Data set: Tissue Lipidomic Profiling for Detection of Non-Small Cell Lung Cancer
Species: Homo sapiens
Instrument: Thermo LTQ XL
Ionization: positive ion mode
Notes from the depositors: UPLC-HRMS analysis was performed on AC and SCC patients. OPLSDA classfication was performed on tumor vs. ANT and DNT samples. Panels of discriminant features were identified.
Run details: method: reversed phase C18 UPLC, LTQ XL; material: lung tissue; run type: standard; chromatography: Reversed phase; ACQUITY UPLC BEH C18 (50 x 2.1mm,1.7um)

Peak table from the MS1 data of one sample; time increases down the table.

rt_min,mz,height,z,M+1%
1.06,189.3505,7.3e3,-,-
1.06,197.2340,7.2e3,-,-
1.06,53.5424,7.2e3,-,-
1.06,189.3427,7.2e3,-,-
1.06,189.3560,7.0e3,-,-
1.06,199.2303,6.8e3,-,-
1.06,189.3390,6.6e3,-,-
1.06,466.2220,6.6e3,-,-
1.06,60.4448,6.5e3,-,-
1.06,189.3299,6.3e3,-,-
1.06,53.9834,6.3e3,-,-
1.06,68.7725,6.2e3,-,-
1.06,189.3351,5.9e3,-,-
1.06,189.3694,5.9e3,-,-
1.06,189.3138,5.6e3,-,-
1.06,189.3205,5.6e3,-,-
1.06,69.6357,5.6e3,-,-
1.06,189.3242,5.5e3,-,-
1.06,189.3269,5.0e3,-,-
1.06,189.3171,4.9e3,-,-
1.06,53.9715,4.0e3,-,-
1.15,197.3086,1.9e4,-,-
1.15,79.0744,8.6e3,-,-
1.15,279.1614,8.4e3,-,-
1.15,88.5461,3.9e3,-,-
1.15,197.2284,3.7e3,-,-
1.15,197.3894,3.5e3,-,-
1.15,65.3128,2.1e3,-,-
1.15,149.0223,1.9e3,-,-
1.48,429.8340,5.6e3,-,-
1.48,64.0158,4.4e3,-,-
1.48,967.1212,3.8e3,-,-
1.48,618.9590,2.9e3,-,-
1.48,370.2930,2.4e3,-,-
1.48,315.7975,2.2e3,-,-
1.48,199.2151,1.8e3,-,-
1.59,196.1163,4.1e3,-,-
1.59,384.3384,3.0e3,-,-
1.70,373.3438,4.2e3,-,-
1.70,97.0749,1.7e3,-,-
1.81,385.3520,6.9e3,-,-
1.81,169.1251,1.8e3,-,-
1.81,121.1234,1.3e3,-,-
1.81,164.1440,1.3e3,-,-
1.92,280.1640,3.1e3,-,-
1.92,301.1393,2.0e3,-,-
1.92,278.9359,1.3e3,-,-
2.03,152.9458,2.7e3,-,-
2.03,218.1393,2.3e3,-,-
2.03,210.1320,1.8e3,-,-
2.03,159.1114,1.3e3,-,-
2.09,171.1498,5.3e3,-,-
2.09,98.0952,1.9e3,-,-
2.09,136.0746,1.9e3,-,-
2.09,126.0538,1.6e3,-,-
2.09,141.1374,1.4e3,-,-
2.15,638.3330,5.0e4,1,26
2.15,53.9696,1.3e3,-,-
2.22,146.1639,1.2e4,-,-
2.22,436.3437,7.2e3,-,-
2.22,272.2202,1.9e3,-,-
2.22,155.1168,1.2e3,-,-
2.28,336.3233,4.6e3,-,-
2.28,621.3025,2.9e3,-,-
2.28,237.0920,2.6e3,-,-
2.28,80.9468,2.6e3,-,-
2.28,172.1511,2.2e3,-,-
2.28,177.0339,2.0e3,-,-
2.28,407.3303,1.7e3,-,-
2.28,89.0698,1.6e3,-,-
2.28,246.2412,1.5e3,-,-
2.28,213.1509,1.4e3,-,-
2.28,189.3637,1.1e3,-,-
2.34,168.1220,5.2e4,-,-
2.34,476.3716,4.9e4,-,-
2.34,61.0639,4.2e4,-,-
2.34,151.0954,3.6e4,-,-
2.34,504.4019,3.4e4,-,-
2.34,443.2637,1.1e4,-,-
2.34,197.3168,1.0e4,-,-
2.34,503.4050,5.9e3,-,-
2.34,205.1177,5.4e3,-,-
2.34,429.8517,4.6e3,-,-
2.34,374.3426,4.3e3,-,-
2.34,530.3974,3.4e3,-,-
2.34,472.4118,3.3e3,-,-
2.34,618.9841,3.1e3,-,-
2.34,133.1041,2.6e3,-,-
2.34,241.7928,2.6e3,-,-
2.34,255.1940,2.6e3,-,-
2.34,275.2754,2.3e3,-,-
2.34,315.8100,2.1e3,-,-
2.34,529.4029,2.1e3,-,-
2.34,88.5453,2.0e3,-,-
2.34,129.1011,2.0e3,-,-
2.34,138.0900,1.9e3,-,-
2.34,60.4490,1.9e3,-,-
2.34,197.3973,1.9e3,-,-
2.34,191.0466,1.8e3,-,-
2.34,234.1321,1.6e3,-,-
2.34,320.9682,1.5e3,-,-
2.34,174.1112,1.4e3,-,-
2.40,967.1595,3.6e3,-,-
2.40,329.2850,3.3e3,-,-
2.40,125.0697,2.5e3,-,-
2.40,182.9839,2.5e3,-,-
2.40,190.9780,2.4e3,-,-
2.40,180.0802,2.3e3,-,-
2.40,179.0899,2.1e3,-,-
2.40,186.9796,2.0e3,-,-
2.40,197.2364,1.8e3,-,-
2.40,189.3203,1.7e3,-,-
2.40,62.0591,1.6e3,-,-
2.40,140.0696,1.5e3,-,-
2.40,53.5461,1.1e3,-,-
2.46,88.0746,4.1e4,-,-
2.46,98.0589,1.8e3,-,-
2.46,114.0537,1.5e3,-,-
2.46,153.1010,1.4e3,-,-
2.46,91.0936,1.4e3,-,-
2.52,104.0695,1.8e4,-,-
2.52,197.3180,6.1e3,-,-
2.52,431.4077,2.7e3,-,-
2.52,143.1166,2.0e3,-,-
2.52,236.1113,1.6e3,-,-
2.57,205.1166,6.4e3,-,-
2.57,199.2331,5.1e3,-,-
2.57,146.1163,2.6e3,-,-
2.57,330.3380,1.9e3,-,-
2.57,143.0803,1.8e3,-,-
2.57,97.0749,1.5e3,-,-
2.61,100.1110,3.9e4,-,-
2.61,250.1743,3.2e3,-,-
2.61,189.3420,1.7e3,-,-
2.65,117.1010,2.0e3,-,-
2.65,199.2392,1.9e3,-,-
2.65,79.0222,1.9e3,-,-
2.65,232.0481,1.3e3,-,-
2.65,401.3742,1.3e3,-,-
2.69,193.9721,6.3e3,-,-
2.69,80.9468,2.4e3,-,-
2.73,111.0905,1.7e4,-,-
2.73,166.0863,3.8e3,-,-
2.73,115.1222,2.1e3,-,-
2.73,97.0387,1.8e3,-,-
2.73,125.1061,1.4e3,-,-
2.73,524.6463,1.3e3,-,-
2.77,144.9810,1.7e4,-,-
2.77,125.9851,9.9e3,-,-
2.77,384.3353,2.9e3,-,-
2.77,374.3468,2.7e3,-,-
2.77,171.9903,1.9e3,-,-
2.77,386.3552,1.7e3,-,-
2.77,201.0068,1.6e3,-,-
2.77,338.3310,1.5e3,-,-
2.77,429.3896,1.3e3,-,-
2.81,96.0433,7.5e3,-,-
2.81,199.2261,4.1e3,-,-
2.81,796.9005,3.0e3,-,-
2.81,384.3327,2.2e3,-,-
2.81,172.1330,1.9e3,-,-
2.81,97.0384,1.6e3,-,-
2.81,329.2887,1.3e3,-,-
2.85,195.1215,4.7e4,-,-
2.85,151.0954,3.9e4,1,3
2.85,186.0426,3.2e4,-,-
2.85,205.0862,2.2e3,-,-
2.85,358.3690,2.2e3,-,-
2.85,231.1143,1.8e3,-,-
2.85,115.0853,1.7e3,-,-
2.85,53.5494,1.3e3,-,-
2.85,189.3119,1.1e3,-,-
2.85,124.0949,1.0e3,-,-
2.89,104.0694,1.9e4,-,-
2.89,496.4862,1.3e4,-,-
2.89,163.1227,1.8e3,-,-
2.89,332.1496,1.8e3,-,-
2.89,99.0905,1.3e3,-,-
2.93,274.2749,2.7e3,-,-
2.93,238.0485,2.4e3,-,-
2.93,401.3693,1.8e3,-,-
2.93,199.2182,1.6e3,-,-
2.93,148.0957,1.1e3,-,-
2.93,283.3473,9.8e2,-,-
2.98,122.0951,3.6e3,-,-
2.98,218.2097,1.6e3,-,-
2.98,230.1740,1.3e3,-,-
2.98,283.4443,9.5e2,-,-
3.02,123.0905,3.0e4,1,3
3.02,76.0383,7.0e3,-,-
3.02,184.9840,5.0e3,-,-
3.02,178.1230,2.3e3,-,-
3.02,282.9270,1.2e3,-,-
3.02,60.4525,1.1e3,-,-
3.02,157.0958,1.1e3,-,-
3.06,167.0118,4.9e4,-,-
3.10,199.2297,5.2e3,-,-
3.10,398.3411,3.2e3,-,-
3.10,95.0592,2.2e3,-,-
3.10,429.4159,2.1e3,-,-
